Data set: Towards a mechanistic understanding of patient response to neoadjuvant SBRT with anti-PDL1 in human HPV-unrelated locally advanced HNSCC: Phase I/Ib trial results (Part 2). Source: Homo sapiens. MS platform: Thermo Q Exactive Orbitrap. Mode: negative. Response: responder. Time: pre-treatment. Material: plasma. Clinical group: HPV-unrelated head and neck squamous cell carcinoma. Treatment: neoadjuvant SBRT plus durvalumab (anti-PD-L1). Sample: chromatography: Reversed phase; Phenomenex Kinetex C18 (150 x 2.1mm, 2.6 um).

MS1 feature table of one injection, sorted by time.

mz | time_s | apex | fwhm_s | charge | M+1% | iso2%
172.141 | 258 | 5.0e3 | 6 | - | - | -
164.888 | 258 | 4.6e3 | 4 | - | - | -
116.042 | 259 | 5.1e3 | 14 | - | - | -
188.057 | 259 | 3.7e3 | 4 | - | - | -
152.082 | 259 | 5.7e3 | 3 | - | - | -
153.055 | 259 | 5.7e3 | 5 | - | - | -
83.012 | 259 | 5.6e3 | 5 | - | - | -
110.969 | 259 | 5.0e3 | 7 | - | - | -
131.035 | 260 | 2.3e4 | 5 | - | - | -
133.014 | 260 | 8.4e3 | 8 | - | - | -
93.020 | 260 | 5.3e3 | 4 | - | - | -
154.086 | 260 | 4.0e3 | 2 | - | - | -
139.075 | 261 | 5.0e3 | 2 | - | - | -
144.044 | 262 | 7.8e3 | 16 | - | - | -
130.058 | 262 | 7.6e3 | 5 | - | - | -
133.922 | 262 | 5.6e3 | 6 | - | - | -
83.995 | 262 | 5.5e3 | 3 | - | - | -
110.071 | 262 | 5.5e3 | 6 | - | - | -
165.055 | 263 | 5.8e3 | 10 | - | - | -
86.006 | 263 | 5.4e3 | 5 | - | - | -
105.029 | 263 | 5.2e3 | 3 | - | - | -
178.972 | 263 | 5.1e3 | 5 | - | - | -
106.003 | 263 | 5.1e3 | 6 | - | - | -
180.972 | 263 | 4.2e3 | 2 | - | - | -
131.045 | 263 | 9.5e3 | 5 | - | - | -
174.860 | 263 | 6.1e3 | 4 | - | - | -
209.067 | 263 | 5.7e3 | 5 | - | - | -
150.001 | 263 | 5.4e3 | 7 | - | - | -
196.072 | 263 | 5.2e3 | 4 | - | - | -
150.055 | 263 | 4.6e3 | 8 | - | - | -
129.044 | 263 | 4.5e3 | 4 | - | - | -
154.013 | 263 | 4.4e3 | 7 | - | - | -
83.995 | 265 | 4.6e3 | 4 | - | - | -
115.001 | 266 | 8.2e3 | 4 | - | - | -
159.939 | 266 | 5.7e3 | 5 | - | - | -
434.724 | 266 | 5.2e3 | 4 | - | - | -
129.018 | 266 | 8.9e3 | 7 | - | - | -
117.019 | 266 | 7.4e3 | 3 | - | - | -
148.014 | 266 | 6.9e3 | 10 | - | - | -
166.025 | 266 | 6.7e3 | 20 | - | - | -
100.014 | 266 | 6.4e3 | 26 | - | - | -
194.988 | 267 | 6.3e3 | 4 | - | - | -
142.982 | 267 | 4.2e3 | 4 | - | - | -
156.943 | 267 | 4.1e3 | 6 | - | - | -
185.056 | 267 | 4.0e3 | 3 | - | - | -
213.149 | 267 | 5.8e3 | 7 | - | - | -
174.860 | 267 | 4.8e3 | 3 | - | - | -
111.038 | 267 | 4.7e3 | 4 | - | - | -
198.953 | 268 | 1.2e4 | 28 | - | - | -
149.054 | 268 | 7.5e3 | 7 | - | - | -
212.849 | 268 | 7.3e3 | 7 | - | - | -
112.026 | 268 | 6.0e3 | 11 | - | - | -
177.859 | 268 | 7.0e3 | 14 | - | - | -
178.858 | 268 | 5.8e3 | 3 | - | - | -
163.025 | 268 | 4.8e3 | 7 | - | - | -
217.072 | 268 | 4.3e3 | 5 | - | - | -
165.066 | 268 | 4.1e3 | 5 | - | - | -
189.041 | 269 | 5.0e3 | 12 | - | - | -
96.976 | 271 | 2.1e4 | 7 | - | - | -
131.035 | 271 | 2.0e4 | 16 | - | - | -
344.998 | 271 | 6.2e3 | 10 | - | - | -
264.836 | 271 | 5.8e3 | 5 | - | - | -
253.217 | 271 | 4.4e3 | 3 | - | - | -
142.974 | 271 | 3.9e3 | 6 | - | - | -
136.897 | 272 | 9.5e3 | 5 | - | - | -
124.058 | 272 | 6.5e3 | 15 | - | - | -
125.928 | 272 | 6.4e3 | 4 | - | - | -
171.076 | 272 | 5.4e3 | 27 | - | - | -
184.072 | 272 | 5.3e3 | 7 | - | - | -
153.091 | 272 | 4.9e3 | 3 | - | - | -
110.071 | 272 | 4.6e3 | 3 | - | - | -
112.022 | 272 | 4.4e3 | 3 | - | - | -
176.935 | 272 | 4.3e3 | 5 | - | - | -
156.997 | 272 | 4.3e3 | 9 | - | - | -
109.022 | 273 | 5.2e3 | 6 | - | - | -
131.045 | 273 | 9.5e3 | 9 | - | - | -
110.974 | 273 | 8.9e3 | 27 | - | - | -
285.989 | 273 | 6.6e3 | 7 | - | - | -
167.070 | 273 | 6.1e3 | 4 | - | - | -
152.082 | 273 | 5.4e3 | 6 | - | - | -
142.995 | 273 | 5.3e3 | 6 | - | - | -
116.042 | 273 | 4.7e3 | 2 | - | - | -
118.028 | 273 | 4.4e3 | 4 | - | - | -
120.895 | 274 | 7.0e3 | 41 | - | - | -
158.089 | 274 | 4.6e3 | 5 | - | - | -
153.055 | 274 | 4.4e3 | 7 | - | - | -
118.950 | 274 | 4.2e3 | 3 | - | - | -
144.065 | 274 | 4.4e3 | 4 | - | - | -
209.067 | 275 | 5.9e3 | 3 | - | - | -
111.038 | 275 | 5.6e3 | 6 | - | - | -
178.962 | 275 | 4.8e3 | 5 | - | - | -
346.055 | 275 | 4.6e3 | 4 | - | - | -
163.050 | 275 | 4.3e3 | 8 | - | - | -
119.034 | 275 | 8.0e3 | 23 | - | - | -
203.092 | 275 | 5.8e3 | 21 | - | - | -
124.998 | 275 | 8.4e3 | 17 | - | - | -
158.046 | 275 | 7.8e3 | 12 | - | - | -
79.016 | 275 | 7.7e3 | 18 | - | - | -
106.016 | 275 | 6.6e3 | 14 | - | - | -
93.019 | 275 | 5.9e3 | 12 | - | - | -
83.995 | 275 | 5.9e3 | 2 | - | - | -
99.990 | 276 | 4.1e4 | 11 | - | - | -
145.014 | 276 | 7.6e3 | 19 | - | - | -
106.003 | 276 | 6.5e3 | 11 | - | - | -
117.020 | 276 | 6.1e3 | 6 | - | - | -
121.014 | 276 | 5.4e3 | 7 | - | - | -
96.031 | 276 | 4.6e3 | 9 | - | - | -
184.985 | 276 | 4.4e3 | 5 | - | - | -
124.003 | 276 | 4.3e3 | 4 | - | - | -
131.045 | 277 | 1.1e4 | 2 | - | - | -
184.915 | 277 | 3.9e3 | 9 | - | - | -
165.029 | 277 | 3.9e3 | 6 | - | - | -
173.056 | 277 | 5.6e3 | 6 | - | - | -
92.013 | 277 | 5.4e3 | 8 | - | - | -
68.994 | 277 | 5.3e3 | 5 | - | - | -
150.001 | 277 | 4.9e3 | 4 | - | - | -
106.048 | 277 | 4.9e3 | 3 | - | - | -
140.070 | 278 | 5.8e3 | 9 | - | - | -
142.061 | 278 | 5.1e3 | 24 | - | - | -
153.041 | 278 | 4.8e3 | 16 | - | - | -
239.077 | 278 | 4.5e3 | 6 | - | - | -
201.077 | 278 | 6.3e3 | 18 | - | - | -
162.055 | 278 | 6.2e3 | 4 | - | - | -
161.099 | 278 | 5.9e3 | 9 | - | - | -
138.055 | 278 | 5.7e3 | 8 | - | - | -
174.860 | 278 | 4.9e3 | 9 | - | - | -
152.034 | 278 | 4.9e3 | 13 | - | - | -
130.094 | 278 | 4.7e3 | 11 | - | - | -
118.941 | 278 | 4.3e3 | 3 | - | - | -
155.035 | 278 | 4.2e3 | 8 | - | - | -
131.045 | 279 | 8.9e3 | 4 | - | - | -
142.019 | 279 | 6.6e3 | 16 | - | - | -
133.014 | 279 | 5.5e3 | 16 | - | - | -
186.077 | 279 | 5.4e3 | 6 | - | - | -
133.922 | 279 | 4.7e3 | 5 | - | - | -
156.056 | 279 | 5.3e3 | 17 | - | - | -
377.005 | 279 | 5.0e3 | 19 | - | - | -
285.989 | 279 | 4.9e3 | 3 | - | - | -
135.038 | 280 | 5.6e3 | 7 | - | - | -
193.023 | 281 | 5.5e3 | 9 | - | - | -
213.149 | 281 | 5.2e3 | 3 | - | - | -
106.048 | 281 | 5.0e3 | 2 | - | - | -
153.091 | 281 | 5.0e3 | 3 | - | - | -
185.056 | 281 | 4.4e3 | 5 | - | - | -
177.859 | 281 | 4.4e3 | 5 | - | - | -
131.035 | 281 | 1.9e4 | 9 | - | - | -
164.082 | 281 | 6.1e3 | 17 | - | - | -
190.887 | 281 | 4.5e3 | 15 | - | - | -
346.055 | 282 | 5.2e3 | 5 | - | - | -
221.067 | 282 | 4.8e3 | 4 | - | - | -
272.883 | 282 | 4.2e3 | 4 | - | - | -
190.061 | 282 | 4.0e3 | 6 | - | - | -
434.724 | 282 | 3.5e3 | 6 | - | - | -
174.933 | 282 | 4.0e3 | 5 | - | - | -
92.013 | 282 | 3.8e3 | 4 | - | - | -
131.045 | 283 | 9.1e3 | 2 | - | - | -
111.038 | 283 | 5.9e3 | 11 | - | - | -
153.041 | 283 | 5.0e3 | 7 | - | - | -
102.063 | 283 | 5.0e3 | 12 | - | - | -
83.012 | 283 | 6.3e3 | 31 | - | - | -
145.061 | 283 | 6.1e3 | 18 | - | - | -
202.903 | 283 | 4.7e3 | 9 | - | - | -
269.212 | 283 | 4.2e3 | 4 | - | - | -
344.005 | 284 | 4.9e3 | 3 | - | - | -
94.011 | 284 | 3.4e3 | 5 | - | - | -
153.055 | 284 | 5.9e3 | 7 | - | - | -
175.071 | 284 | 5.7e3 | 8 | - | - | -
150.055 | 284 | 5.2e3 | 15 | - | - | -
160.938 | 284 | 5.1e3 | 6 | - | - | -
109.022 | 284 | 4.7e3 | 9 | - | - | -
129.988 | 284 | 4.7e3 | 4 | - | - | -
254.961 | 284 | 4.4e3 | 6 | - | - | -
184.072 | 285 | 4.3e3 | 6 | - | - | -
243.909 | 285 | 4.3e3 | 9 | - | - | -
178.962 | 285 | 4.3e3 | 6 | - | - | -
143.035 | 287 | 6.7e3 | 10 | - | - | -
131.045 | 288 | 1.1e4 | 6 | - | - | -
118.941 | 289 | 4.6e3 | 9 | - | - | -
131.035 | 289 | 1.3e4 | 2 | - | - | -
194.939 | 290 | 4.7e3 | 7 | - | - | -
153.054 | 290 | 4.6e3 | 8 | - | - | -
156.954 | 290 | 4.9e3 | 5 | - | - | -
143.009 | 291 | 4.3e3 | 4 | - | - | -
131.035 | 291 | 2.0e4 | 3 | - | - | -
96.031 | 291 | 5.6e3 | 9 | - | - | -
201.904 | 291 | 4.6e3 | 7 | - | - | -
138.055 | 291 | 4.1e3 | 3 | - | - | -
131.045 | 292 | 9.5e3 | 6 | - | - | -
239.077 | 292 | 6.5e3 | 12 | - | - | -
139.075 | 292 | 5.9e3 | 7 | - | - | -
126.934 | 292 | 5.6e3 | 7 | - | - | -
158.046 | 292 | 5.4e3 | 10 | - | - | -
68.994 | 292 | 5.2e3 | 9 | - | - | -
199.097 | 292 | 5.2e3 | 4 | - | - | -
186.077 | 292 | 4.7e3 | 6 | - | - | -
195.051 | 292 | 4.2e3 | 4 | - | - | -
161.937 | 293 | 5.2e3 | 7 | - | - | -
142.995 | 293 | 5.2e3 | 4 | - | - | -
184.915 | 293 | 5.2e3 | 8 | - | - | -
154.086 | 293 | 4.9e3 | 15 | - | - | -
154.013 | 293 | 4.6e3 | 5 | - | - | -
178.962 | 293 | 4.5e3 | 8 | - | - | -
189.041 | 294 | 4.6e3 | 6 | - | - | -
175.071 | 294 | 4.9e3 | 5 | - | - | -
285.989 | 294 | 4.4e3 | 8 | - | - | -
131.035 | 295 | 1.4e4 | 4 | - | - | -
173.056 | 295 | 5.1e3 | 13 | - | - | -
269.212 | 295 | 5.0e3 | 3 | - | - | -
144.065 | 295 | 4.7e3 | 5 | - | - | -
90.932 | 295 | 4.4e3 | 3 | - | - | -
172.105 | 295 | 4.9e3 | 7 | - | - | -
105.959 | 296 | 4.2e3 | 4 | - | - | -
131.045 | 297 | 9.3e3 | 3 | - | - | -
193.926 | 297 | 4.0e3 | 3 | - | - | -
201.904 | 298 | 3.8e3 | 2 | - | - | -
